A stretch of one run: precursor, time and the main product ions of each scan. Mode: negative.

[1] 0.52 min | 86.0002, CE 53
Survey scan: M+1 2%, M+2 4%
Peak m/z	abundance
86.0002	1000
51.1459	54
67.4337	52
52.9435	50

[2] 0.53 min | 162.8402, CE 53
Peak m/z	abundance
61.9883	1000
162.8405	227
91.9885	39
69.8849	28

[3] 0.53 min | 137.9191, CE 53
Peak m/z	abundance
61.9883	1000
88.9995	169
104.1352	168
76.9796	162

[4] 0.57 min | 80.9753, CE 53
Peak m/z	abundance
70.4474	1000
53.7153	977
62.6893	849

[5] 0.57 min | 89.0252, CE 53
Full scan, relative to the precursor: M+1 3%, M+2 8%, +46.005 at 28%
Peak m/z	abundance
89.0250	1000
84.0559	109
82.9520	102
63.0044	94
52.9541	86

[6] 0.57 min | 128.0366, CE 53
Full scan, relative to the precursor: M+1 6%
Peak m/z	abundance
128.0365	1000
91.9909	285
88.9808	180
94.0820	177
103.8484	177

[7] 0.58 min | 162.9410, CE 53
Peak m/z	abundance
61.9883	1000
135.9905	26
51.9406	25

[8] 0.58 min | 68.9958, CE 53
Peak m/z	abundance
61.6367	1000
58.8630	867

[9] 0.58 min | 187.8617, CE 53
Peak m/z	abundance
61.9884	1000
141.8694	660
159.8802	358
91.9907	146
155.1140	117
83.0167	115

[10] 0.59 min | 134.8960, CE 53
Peak m/z	abundance
134.8961	1000
99.9272	868
92.0262	589
65.0144	213
91.9898	207
85.9745	188
64.0870	147

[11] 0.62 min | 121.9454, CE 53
Peak m/z	abundance
61.9883	1000
91.9926	48
52.3770	40
60.9252	36
72.5588	35
64.8697	34
52.7932	34
54.7310	33
86.7410	33
73.8358	30
61.6288	30

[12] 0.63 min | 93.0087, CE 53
Peak m/z	abundance
93.0103	1000
65.0146	877
52.9637	200

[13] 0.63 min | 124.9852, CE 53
Peak m/z	abundance
61.9883	1000
96.9609	123
68.9206	39
75.9884	37

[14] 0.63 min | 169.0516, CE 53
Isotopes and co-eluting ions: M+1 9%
Peak m/z	abundance
91.9907	1000
83.0142	821
57.0346	595
161.9962	579
122.9397	577

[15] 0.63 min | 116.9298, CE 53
Peak m/z	abundance
99.9269	1000
116.9300	514
73.0297	398
99.0097	83
91.9885	76
98.0266	60
81.9773	50

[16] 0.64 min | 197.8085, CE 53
Peak m/z	abundance
162.8407	1000
61.9884	789
91.9896	321
61.8870	239

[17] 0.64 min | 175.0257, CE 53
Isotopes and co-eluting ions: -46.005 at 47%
Peak m/z	abundance
87.0098	1000
99.9268	729
121.0457	728
91.9932	693

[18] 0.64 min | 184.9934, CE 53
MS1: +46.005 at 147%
Peak m/z	abundance
68.9958	1000
91.9900	314
119.0256	215
150.5652	193
68.6838	168
74.8384	149
60.3675	148
54.2594	142

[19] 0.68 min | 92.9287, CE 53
Peak m/z	abundance
65.0145	1000
92.9291	478
65.9988	334
78.0280	326
72.9081	292
59.0485	281

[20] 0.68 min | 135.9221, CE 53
Peak m/z	abundance
61.9883	1000
100.9271	182
84.5084	140
98.4563	127

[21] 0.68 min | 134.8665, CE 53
Peak m/z	abundance
134.8667	1000
99.9266	513
92.0262	304
65.0147	153
94.9896	90

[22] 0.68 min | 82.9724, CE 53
Peak m/z	abundance
57.6265	1000
55.2000	997
58.9845	984

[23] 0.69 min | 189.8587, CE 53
Peak m/z	abundance
61.9883	1000
143.8667	297
161.8771	233
188.2025	205

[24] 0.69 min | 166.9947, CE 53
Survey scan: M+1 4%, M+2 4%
Peak m/z	abundance
68.9958	1000
91.9928	241
137.0900	193
106.1262	167

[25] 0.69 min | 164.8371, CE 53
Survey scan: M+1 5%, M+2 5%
Peak m/z	abundance
91.9910	1000
164.8376	896
108.8979	591
89.0004	581
94.9369	578
66.9878	497

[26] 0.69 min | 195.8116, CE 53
Peak m/z	abundance
160.8436	1000
91.9886	724
91.9948	491
195.8120	420
173.0762	226
68.9834	213
50.9046	183

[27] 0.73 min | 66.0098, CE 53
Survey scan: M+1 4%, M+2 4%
Peak m/z	abundance
66.0098	1000
55.6750	14

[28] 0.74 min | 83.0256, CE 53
Peak m/z	abundance
83.0255	1000
56.5464	94
58.8175	93
60.8049	91
56.8927	88

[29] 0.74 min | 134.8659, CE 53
Peak m/z	abundance
134.8668	1000
99.9268	335
92.0262	328
91.9897	181
65.0144	120
61.9445	72

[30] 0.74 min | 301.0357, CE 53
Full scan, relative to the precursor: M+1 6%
Peak m/z	abundance
91.9908	1000
96.9772	676
301.0377	666
78.9663	575
209.0096	515
134.9933	508
62.9708	476
108.9940	426
212.0370	300
68.9229	251

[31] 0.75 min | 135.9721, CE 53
Peak m/z	abundance
91.9895	1000
135.9724	374
91.9957	371
61.9885	349
112.9283	159
82.0438	154
70.9047	132
51.0679	113

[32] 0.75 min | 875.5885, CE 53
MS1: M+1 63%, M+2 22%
Peak m/z	abundance
79.9577	1000
80.9656	236
875.5883	118

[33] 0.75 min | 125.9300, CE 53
Peak m/z	abundance
125.9303	1000
100.1222	737
84.9446	604
54.0605	576

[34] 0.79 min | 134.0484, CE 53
Peak m/z	abundance
134.0486	1000
91.9889	870
107.0375	558
91.9940	526
70.0640	429

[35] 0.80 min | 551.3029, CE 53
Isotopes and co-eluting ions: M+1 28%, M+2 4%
Peak m/z	abundance
96.9611	1000
79.9577	195
551.3082	98
91.9888	68
160.8370	25
356.7258	23
131.9973	23
72.8779	21

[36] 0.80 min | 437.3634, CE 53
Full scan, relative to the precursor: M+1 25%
Peak m/z	abundance
437.3636	1000
91.9885	362
91.9931	302
79.9582	301
339.0622	286

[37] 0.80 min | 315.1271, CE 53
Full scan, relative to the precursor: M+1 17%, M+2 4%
Peak m/z	abundance
91.9925	1000
95.9536	587
96.9615	415
79.9582	374
157.8020	254
81.0785	209
116.8464	198

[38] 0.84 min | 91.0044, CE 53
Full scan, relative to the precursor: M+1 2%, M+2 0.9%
Peak m/z	abundance
68.6247	1000
63.9145	893
64.9115	888
83.8343	851
60.0674	838
82.7939	806
61.2501	771
59.3888	719

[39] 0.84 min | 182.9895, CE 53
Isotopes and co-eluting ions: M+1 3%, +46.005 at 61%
Peak m/z	abundance
68.9959	1000
112.9870	258

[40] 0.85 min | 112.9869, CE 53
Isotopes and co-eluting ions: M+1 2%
Peak m/z	abundance
68.9958	1000
112.9871	29
91.9931	25

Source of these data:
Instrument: Thermo Q Exactive Orbitrap
This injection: run type: pooled QC; sample source: Quality Control; treatment group: Quality Control; chromatography: HILIC; Merck SeQuant ZIC-HILIC (150 x 2.1 mm, 5 µm)
Study: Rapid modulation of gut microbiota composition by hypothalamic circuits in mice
